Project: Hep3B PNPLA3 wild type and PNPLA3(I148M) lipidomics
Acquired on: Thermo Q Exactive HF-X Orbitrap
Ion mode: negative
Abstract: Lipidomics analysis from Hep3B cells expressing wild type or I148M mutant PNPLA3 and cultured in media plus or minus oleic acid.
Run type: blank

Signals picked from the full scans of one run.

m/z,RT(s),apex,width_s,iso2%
242.9434,66,2.4e5,4,-
310.9311,66,1.7e5,4,-
378.9186,66,1.4e5,4,-
304.9144,66,1.2e5,4,-
326.9038,66,7.7e4,7,-
394.8913,66,7.5e4,4,-
446.9058,66,7.3e4,4,-
372.9015,66,7.2e4,4,-
316.9479,66,7.1e4,5,-
258.9161,66,7.0e4,7,-
440.8889,66,6.8e4,4,-
514.8933,66,5.9e4,4,-
288.9367,66,5.7e4,4,-
456.8616,66,5.3e4,5,-
508.8761,66,5.0e4,4,-
226.9653,66,4.8e4,4,-
362.9417,66,4.8e4,4,-
255.1350,66,4.0e4,4,-
256.9552,66,3.9e4,4,-
294.9528,66,3.8e4,4,-
210.8838,67,6.3e4,9,-
212.8815,67,4.3e4,7,-
210.9688,372,4.8e4,408,-
325.1843,374,1.8e5,200,-
311.1688,375,2.1e5,527,-
758.5878,375,4.3e4,45,-
812.5857,376,5.1e4,60,-
815.6046,379,1.5e5,72,-
214.4939,380,3.8e4,11,-
794.6327,383,1.3e5,77,-
747.6172,384,1.7e5,73,-
861.5927,385,9.6e4,69,-
764.6072,385,6.6e4,52,-
326.1876,385,4.1e4,27,-
743.6358,386,5.1e4,51,-
214.4986,386,4.3e4,6,-
275.0764,387,4.7e4,245,-
339.1999,388,1.0e5,190,-
839.6190,388,1.0e5,46,-
762.6008,389,4.5e5,97,-
793.6293,389,2.6e5,70,-
745.6107,390,1.1e6,79,-
811.5824,390,9.6e4,62,-
813.5980,391,1.2e6,72,-
859.5879,391,4.1e5,96,-
735.5821,391,2.6e5,64,40
763.6042,391,2.1e5,88,-
726.6453,391,1.5e5,71,-
742.6324,391,9.9e4,75,-
716.6164,391,4.6e4,25,-
743.5951,392,6.4e4,80,-
840.6218,392,5.8e4,58,-
795.6359,392,4.4e4,41,-
760.5861,392,4.2e4,46,-
214.4962,393,4.1e4,19,-
727.6485,394,4.3e4,50,-
725.6420,396,2.9e5,80,-
715.6133,397,8.3e4,64,-
242.9943,413,7.5e4,21,-
409.3112,418,5.2e4,78,-
841.6283,421,4.8e4,71,-
773.6421,424,3.9e4,60,-
1111.0383,429,4.1e4,42,-
1043.0511,430,4.5e4,50,-
1045.0663,457,3.9e4,47,-
1211.0318,471,4.4e4,53,-
719.5784,532,5.1e4,53,-
769.5721,533,2.5e5,54,15
702.5880,537,9.1e4,50,-
691.5559,537,4.3e4,35,-
815.5624,541,1.3e5,55,-
701.5847,544,1.7e5,52,-
718.5751,544,1.1e5,53,-
816.5655,544,9.1e4,46,-
795.5890,558,7.3e4,38,-
727.6007,565,4.5e4,43,-
744.5931,566,4.1e4,36,-
841.5781,566,3.9e4,29,-
841.5989,626,6.1e4,18,-
248.9727,627,9.8e4,39,-
800.6129,628,8.0e4,29,-
743.5965,629,6.8e4,30,-
842.6026,629,4.9e4,11,-
214.5035,630,6.9e4,11,-
845.5980,631,3.3e5,30,-
748.6126,631,1.7e5,23,-
797.6033,632,3.0e6,30,14
730.6193,632,1.2e6,27,-
796.5914,632,4.5e4,30,-
763.5368,632,3.8e4,28,-
314.1123,633,7.7e4,919,-
348.9541,633,4.1e4,32,-
701.6165,633,3.9e4,26,-
843.5931,634,1.4e6,28,-
746.6071,634,1.3e6,30,-
719.5871,634,4.8e5,28,-
778.6379,634,2.0e5,23,-
300.0966,634,1.9e5,1000,-
742.5934,634,9.9e4,27,-
699.6185,634,9.2e4,23,-
722.5883,634,8.1e4,30,-
397.3688,634,6.8e4,82,-
765.5354,634,5.6e4,24,-
727.6017,634,5.3e4,21,-
744.5952,634,4.7e4,26,-
749.6147,634,3.7e4,28,-
732.6255,634,6.2e4,24,-
711.6540,634,4.8e4,26,-
795.5882,635,8.3e4,27,-
229.9054,635,7.4e4,406,-
214.5067,635,7.3e4,20,-
226.9657,635,5.5e4,12,-
729.6159,636,2.2e6,27,-
709.6471,636,3.4e5,24,-
747.6100,637,5.7e5,30,-
700.6216,637,5.0e4,17,-
777.6346,638,4.0e5,23,-
731.6225,638,3.0e5,26,-
720.5904,638,2.6e5,24,-
823.6246,638,1.6e5,29,-
411.3846,638,5.3e4,144,-
710.6506,639,1.8e5,21,-
846.5997,639,9.3e4,28,-
824.6275,641,1.1e5,22,-
779.6413,641,5.5e4,21,-
455.4109,643,3.8e4,64,-
726.6391,644,1.7e5,23,-
1094.2411,652,4.5e4,4,-
214.5039,653,4.9e4,25,-
1168.2599,717,4.5e4,4,56
873.6295,732,4.2e4,14,-
825.6347,735,2.4e5,15,15
757.6472,736,1.3e5,18,-
871.6250,736,1.1e5,16,-
774.6378,736,8.8e4,15,-
214.5087,740,4.3e4,41,-
214.5073,763,4.0e4,7,-
651.5206,771,5.0e4,29,-
695.5042,772,1.2e5,24,-
571.4976,772,6.5e4,22,-
649.5141,774,5.9e5,27,-
582.5300,774,1.2e5,25,-
598.5168,774,9.4e4,28,-
212.9646,775,5.2e4,283,-
1127.7894,776,5.6e4,9,-
1044.8566,777,9.4e5,9,27
228.9056,777,6.3e5,665,-
581.5266,777,3.0e5,27,-
744.5972,777,4.2e4,16,-
426.4036,777,4.1e4,24,-
242.4977,777,4.1e4,25,-
1063.7867,777,3.8e4,6,-
1027.8665,778,3.3e6,8,28
1095.8536,778,2.7e6,8,28
1141.8434,778,1.0e6,9,37
1017.8377,778,7.4e5,8,45
212.9789,778,1.8e5,43,-
1025.8496,778,5.9e4,8,-
274.9770,778,5.7e4,16,-
721.5861,778,4.7e4,26,-
250.9645,778,4.3e4,13,-
1040.8436,778,4.1e4,11,-
244.9853,778,1.1e5,30,-
214.5071,778,9.1e4,10,-
514.8932,778,7.6e4,225,-
348.9541,778,7.1e4,13,-
1139.8459,778,6.8e4,8,-
1093.8376,778,6.6e4,11,-
1241.2765,778,5.6e4,6,-
1242.2783,779,7.5e4,4,93
214.5101,779,5.7e4,40,-
1042.8426,779,4.7e4,9,-
401.0827,779,4.0e4,10,-
1007.8981,781,4.2e5,7,22
1075.8850,781,3.3e5,8,29
1024.8877,781,1.2e5,8,-
997.8695,781,1.0e5,6,47
446.9059,782,9.3e4,538,-
1121.8740,783,1.2e5,10,44
1139.8363,783,4.8e4,7,-
483.4422,783,4.4e4,134,-
214.5088,821,4.3e4,35,-
1316.2980,835,4.7e4,4,69
1123.8840,845,4.0e4,14,-
702.5829,851,6.0e4,12,-
753.5770,851,1.9e5,13,-
685.5895,851,1.2e5,11,-
799.5670,851,9.4e4,12,-
800.5710,851,8.0e4,10,-
214.5107,855,4.1e4,11,-
248.9727,860,9.2e4,61,-
677.5454,876,1.2e6,14,9
609.5578,877,6.3e5,14,11
723.5356,877,2.7e5,14,-
725.5406,877,5.1e4,15,-
626.5481,878,1.8e5,14,11
599.5294,878,1.3e5,14,-
440.8889,878,3.9e4,9,-
248.9727,879,9.1e4,22,-
214.5082,879,4.8e4,31,-
